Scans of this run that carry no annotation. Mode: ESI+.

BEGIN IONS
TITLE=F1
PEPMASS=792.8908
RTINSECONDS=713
87.043 46
99.080 83
115.075 41
117.091 100
157.103 38
175.134 93
186.126 38
363.200 40
396.248 39
421.247 38
433.276 43
454.285 39
460.297 44
599.399 50
667.457 46
723.488 42
789.533 50
790.212 61
END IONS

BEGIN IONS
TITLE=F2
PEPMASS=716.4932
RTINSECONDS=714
117.091 4
380.249 3
389.254 4
395.254 5
409.268 3
419.262 3
424.273 5
438.289 4
447.293 5
453.300 5
467.309 3
477.305 3
482.316 5
505.336 4
621.420 3
679.461 3
709.477 3
716.494 100
END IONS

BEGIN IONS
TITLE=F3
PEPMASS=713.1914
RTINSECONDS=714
117.092 100
157.122 50
175.135 54
409.266 41
419.263 39
424.275 49
447.295 58
453.294 45
467.311 39
477.308 50
482.317 42
505.336 41
511.339 52
540.357 39
563.380 39
621.423 40
679.462 46
709.471 40
END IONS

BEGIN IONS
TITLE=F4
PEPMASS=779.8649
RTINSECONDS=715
99.081 7
117.090 6
151.084 4
157.123 7
175.132 3
233.175 3
388.246 3
417.271 4
433.280 3
438.293 3
447.291 3
453.298 3
475.812 4
519.333 3
533.350 4
730.831 4
731.169 7
779.868 100
END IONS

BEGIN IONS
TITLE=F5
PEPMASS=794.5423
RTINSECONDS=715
99.080 3
115.078 3
117.091 3
151.086 3
157.123 3
175.134 4
233.174 4
409.266 5
447.297 3
454.281 3
467.311 3
490.317 3
497.326 3
505.347 3
525.359 3
621.422 3
769.501 3
794.544 100
END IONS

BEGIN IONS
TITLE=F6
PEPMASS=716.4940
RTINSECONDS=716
117.090 5
389.254 3
409.269 3
424.276 4
438.288 4
447.295 3
453.296 3
467.315 3
482.317 4
496.331 3
505.338 3
511.337 4
563.379 4
621.420 3
651.434 3
679.467 4
709.471 3
716.493 100
END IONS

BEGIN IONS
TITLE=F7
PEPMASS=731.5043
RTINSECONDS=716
117.091 6
157.123 5
186.125 6
388.245 6
389.253 6
405.246 6
417.271 8
438.295 5
446.793 5
447.290 7
467.314 6
475.312 6
504.327 6
505.333 6
533.353 7
563.377 6
729.739 8
731.503 100
END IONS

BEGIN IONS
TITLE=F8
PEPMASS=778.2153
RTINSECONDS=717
99.082 33
115.075 52
117.091 100
151.084 31
157.122 38
175.131 67
233.175 37
361.216 35
432.275 32
439.283 27
447.288 27
467.314 32
621.426 30
725.478 28
753.506 28
774.860 51
775.195 47
775.526 30
END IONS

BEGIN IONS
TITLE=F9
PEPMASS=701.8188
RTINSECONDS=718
117.091 5
175.136 4
226.953 7
373.241 3
380.247 3
409.268 3
431.284 4
433.281 4
438.291 4
447.293 4
460.301 3
491.317 4
496.337 3
505.333 5
607.404 3
621.418 4
679.458 4
701.819 100
END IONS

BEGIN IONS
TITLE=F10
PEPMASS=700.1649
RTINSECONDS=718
117.092 100
175.133 56
226.952 64
373.236 53
389.249 51
402.261 64
409.266 54
433.277 47
438.288 43
460.304 66
467.311 56
491.318 49
549.364 76
563.375 46
665.444 52
679.466 55
697.144 91
697.472 51
END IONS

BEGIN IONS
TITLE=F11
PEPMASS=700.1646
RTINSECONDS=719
117.091 81
175.134 72
226.951 89
373.240 60
375.236 53
389.253 56
402.262 79
433.280 69
438.291 72
447.293 74
460.305 100
467.311 64
491.319 56
505.335 79
549.361 61
563.377 58
621.424 61
679.466 78
END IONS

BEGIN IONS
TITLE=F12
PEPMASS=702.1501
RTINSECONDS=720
117.089 5
157.120 5
226.952 9
380.246 5
389.253 5
402.255 6
409.267 6
431.281 6
433.281 5
438.287 4
447.295 7
460.302 7
467.310 5
489.329 4
547.363 4
665.445 5
679.466 6
702.151 100
END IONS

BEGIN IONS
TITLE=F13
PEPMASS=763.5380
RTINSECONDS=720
115.076 43
117.091 91
157.122 63
175.134 54
186.125 52
226.952 80
409.277 52
439.276 51
468.300 56
482.314 56
526.338 42
593.394 43
716.156 79
716.491 46
716.820 50
760.189 100
760.516 99
760.855 76
END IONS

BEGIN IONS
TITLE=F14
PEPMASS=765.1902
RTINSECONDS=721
87.045 3
99.080 5
117.090 5
157.121 3
226.951 5
409.270 3
410.261 3
424.272 4
438.282 3
439.281 3
439.780 3
467.309 3
505.337 3
511.341 3
526.342 4
621.420 4
716.487 5
765.191 100
END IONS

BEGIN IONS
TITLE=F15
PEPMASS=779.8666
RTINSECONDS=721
87.045 4
99.081 4
115.075 3
117.090 7
151.085 3
157.122 3
389.252 3
417.269 3
505.338 3
519.332 3
548.357 3
549.366 3
606.403 4
621.413 3
679.462 4
725.474 4
737.503 4
779.865 100
END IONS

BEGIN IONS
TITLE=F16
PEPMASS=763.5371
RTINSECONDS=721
115.075 76
117.091 81
157.122 58
175.132 83
226.952 79
410.259 73
438.284 52
439.277 52
449.265 55
482.322 52
526.340 59
563.379 56
681.444 56
716.159 56
737.508 66
760.190 97
760.519 89
760.851 100
END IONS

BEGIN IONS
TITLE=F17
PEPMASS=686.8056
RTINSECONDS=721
117.090 6
313.199 7
389.251 8
409.274 6
438.289 7
445.280 4
447.293 8
467.308 6
496.332 7
505.334 6
525.355 4
563.376 9
621.421 8
667.457 9
667.794 4
679.462 7
683.474 5
686.805 100
END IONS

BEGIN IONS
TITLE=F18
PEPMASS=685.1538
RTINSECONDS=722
175.133 38
380.247 31
389.250 22
409.269 33
438.290 28
447.296 36
467.310 22
505.340 25
525.354 24
563.378 37
621.420 31
679.459 32
681.954 27
682.137 100
682.203 20
682.468 89
682.803 75
683.135 22
END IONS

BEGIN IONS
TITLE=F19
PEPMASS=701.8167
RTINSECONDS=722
117.091 4
175.133 5
226.950 4
375.237 4
380.245 3
389.249 4
409.267 4
431.281 3
433.280 4
447.296 4
460.302 4
467.310 3
505.335 4
518.341 3
621.421 3
665.444 4
679.464 4
701.816 100
END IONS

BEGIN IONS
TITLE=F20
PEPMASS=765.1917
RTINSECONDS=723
99.080 4
117.090 6
157.120 4
175.134 4
226.951 6
389.253 3
391.231 3
409.269 3
410.257 3
438.296 3
439.279 3
467.307 3
468.298 3
468.801 3
497.322 3
555.364 3
623.398 3
765.189 100
END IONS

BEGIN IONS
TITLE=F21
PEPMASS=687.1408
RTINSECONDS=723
117.091 6
157.102 4
313.199 4
380.244 5
389.252 6
409.266 6
438.289 7
447.290 7
467.307 6
496.334 4
505.334 6
563.376 6
621.419 5
667.457 5
667.788 4
679.462 6
685.447 4
687.141 100
END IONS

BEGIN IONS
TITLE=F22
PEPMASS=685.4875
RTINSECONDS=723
117.090 27
175.132 38
233.171 24
389.251 43
409.269 64
438.286 45
447.294 49
467.311 28
496.327 41
505.336 49
563.379 39
621.419 30
679.459 47
682.136 34
682.210 25
682.466 100
682.804 34
683.140 36
END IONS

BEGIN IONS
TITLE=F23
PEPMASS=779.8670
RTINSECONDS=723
87.044 3
117.091 5
151.086 3
157.124 4
175.133 4
233.177 3
374.234 4
380.246 3
438.285 3
461.292 4
467.310 6
490.309 4
519.334 3
548.362 4
563.378 4
621.423 3
737.499 3
779.867 100
END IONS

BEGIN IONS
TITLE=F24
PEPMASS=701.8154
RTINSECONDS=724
117.091 4
226.951 4
375.235 3
380.246 3
389.251 3
409.270 4
431.278 3
433.279 5
438.294 3
447.295 5
460.304 4
467.308 4
489.326 4
505.336 3
549.359 3
607.403 3
665.444 3
701.816 100
END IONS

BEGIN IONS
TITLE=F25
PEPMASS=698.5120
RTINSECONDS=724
117.091 88
175.134 71
226.951 75
389.250 71
402.262 79
409.267 100
431.281 77
433.276 69
438.289 76
447.298 98
460.304 69
489.323 92
491.319 74
505.335 91
665.445 71
679.464 85
696.714 99
696.964 85
END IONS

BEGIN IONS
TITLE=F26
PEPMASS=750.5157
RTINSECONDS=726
87.045 3
117.090 5
157.124 4
175.134 5
380.245 3
389.255 3
424.271 3
447.295 4
475.306 3
496.326 3
504.336 3
562.368 4
563.375 3
621.418 4
701.476 4
701.818 4
731.169 4
750.514 100
END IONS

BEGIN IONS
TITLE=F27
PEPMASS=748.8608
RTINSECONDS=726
117.090 81
157.105 48
175.133 72
226.950 59
380.242 49
389.249 46
409.265 54
417.267 98
433.277 52
475.304 60
504.326 58
505.330 47
695.462 47
701.811 75
737.503 58
745.506 72
745.841 100
746.172 93
END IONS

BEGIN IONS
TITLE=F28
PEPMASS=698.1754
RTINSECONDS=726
117.091 87
389.253 68
402.261 69
409.266 66
431.280 69
438.286 62
447.291 87
460.302 70
467.312 83
489.324 90
491.322 67
505.337 98
518.342 63
563.376 78
621.418 71
665.449 78
679.460 79
696.463 100
END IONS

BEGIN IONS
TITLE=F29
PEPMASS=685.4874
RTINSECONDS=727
117.090 63
186.124 37
380.244 55
389.251 72
409.268 60
438.290 84
438.792 49
447.293 100
467.309 74
496.333 59
496.835 37
505.333 77
525.352 44
563.375 67
621.417 83
679.463 88
680.464 41
682.467 37
END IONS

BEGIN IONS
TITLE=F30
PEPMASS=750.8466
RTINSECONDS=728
99.079 4
117.091 8
359.225 5
380.247 6
388.242 5
409.270 4
417.264 7
446.290 6
446.790 4
447.288 5
475.310 5
482.314 5
496.329 5
504.834 4
562.367 4
563.376 5
738.506 4
750.848 100
END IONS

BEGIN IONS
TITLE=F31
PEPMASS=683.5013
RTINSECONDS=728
117.090 100
175.132 57
351.222 46
389.250 69
409.269 77
409.772 43
438.288 61
438.790 52
447.292 84
467.309 63
496.331 59
496.831 40
505.333 74
525.351 43
563.380 78
621.418 63
679.463 82
680.464 40
END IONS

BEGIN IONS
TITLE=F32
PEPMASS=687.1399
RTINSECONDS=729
117.090 6
175.133 4
233.175 4
380.247 4
389.249 8
409.268 8
409.770 3
438.288 7
438.790 4
447.291 9
467.311 7
496.330 6
505.334 7
563.376 5
621.418 7
679.461 7
685.456 5
687.139 100
END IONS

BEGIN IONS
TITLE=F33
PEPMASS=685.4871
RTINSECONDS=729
99.080 37
117.090 66
175.132 39
186.123 37
380.248 59
389.251 70
409.265 51
409.770 39
438.287 67
438.789 35
447.294 100
467.310 62
496.329 57
496.832 34
505.334 84
563.377 84
621.419 65
679.464 80
END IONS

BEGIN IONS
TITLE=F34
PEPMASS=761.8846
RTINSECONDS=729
99.081 59
117.091 99
157.122 76
175.133 78
226.953 100
233.173 72
380.245 62
391.232 64
410.253 71
438.284 72
439.273 93
467.312 64
468.303 80
468.804 62
497.324 83
526.342 70
679.459 70
737.506 76
END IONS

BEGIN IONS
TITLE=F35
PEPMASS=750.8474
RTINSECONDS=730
99.081 4
115.074 4
117.091 6
157.122 5
175.133 4
380.247 4
409.266 4
417.269 6
438.288 7
446.289 5
447.289 5
467.315 5
475.304 6
504.830 4
533.347 5
679.460 4
737.495 4
750.847 100
END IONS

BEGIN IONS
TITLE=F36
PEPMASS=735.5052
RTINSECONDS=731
117.091 7
157.123 6
158.964 11
226.951 29
361.218 4
389.242 5
409.264 7
438.289 7
447.293 5
453.285 4
505.334 5
525.354 5
621.418 6
679.461 4
686.806 10
687.140 7
709.475 5
735.500 100
END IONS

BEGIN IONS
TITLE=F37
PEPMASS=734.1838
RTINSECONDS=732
115.074 24
117.090 50
158.966 48
175.132 22
226.950 100
361.219 21
424.273 24
438.288 18
447.289 32
453.799 18
477.298 18
593.389 23
621.416 19
686.806 21
687.141 21
730.829 25
731.167 27
731.495 29
END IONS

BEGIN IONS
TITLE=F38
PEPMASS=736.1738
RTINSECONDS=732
90.977 5
117.091 7
158.963 10
226.950 30
380.245 5
395.247 7
409.261 6
438.289 10
447.296 9
477.302 5
511.333 5
563.382 6
569.876 5
621.418 5
687.132 7
709.463 6
716.493 6
736.169 100
END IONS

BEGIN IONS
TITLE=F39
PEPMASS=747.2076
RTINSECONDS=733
87.044 75
99.080 81
117.090 89
157.122 100
186.124 76
388.244 83
389.251 96
438.287 90
446.284 77
447.288 96
463.286 73
467.312 77
475.309 93
505.332 81
563.380 73
621.420 80
679.458 83
737.498 78
END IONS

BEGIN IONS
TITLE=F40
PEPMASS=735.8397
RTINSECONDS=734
99.082 4
117.090 5
158.962 8
226.948 21
294.938 5
361.218 5
419.259 4
424.274 5
438.288 5
447.291 5
453.297 4
467.305 5
496.331 4
511.327 4
686.803 5
687.147 6
709.473 5
735.838 100
END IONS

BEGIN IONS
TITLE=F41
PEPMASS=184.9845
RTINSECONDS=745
90.946 5
93.955 5
97.968 65
113.963 62
114.965 6
115.978 11
116.971 100
117.979 23
118.943 22
118.967 27
119.973 8
126.966 16
127.975 5
128.961 5
131.973 40
136.951 16
141.957 6
159.969 7
END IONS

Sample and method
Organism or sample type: Rattus norvegicus
Instrument: impact
Sample: method: C18 reversed-phase UHPLC, positive mode, Bruker maXis Impact; material: cecal content
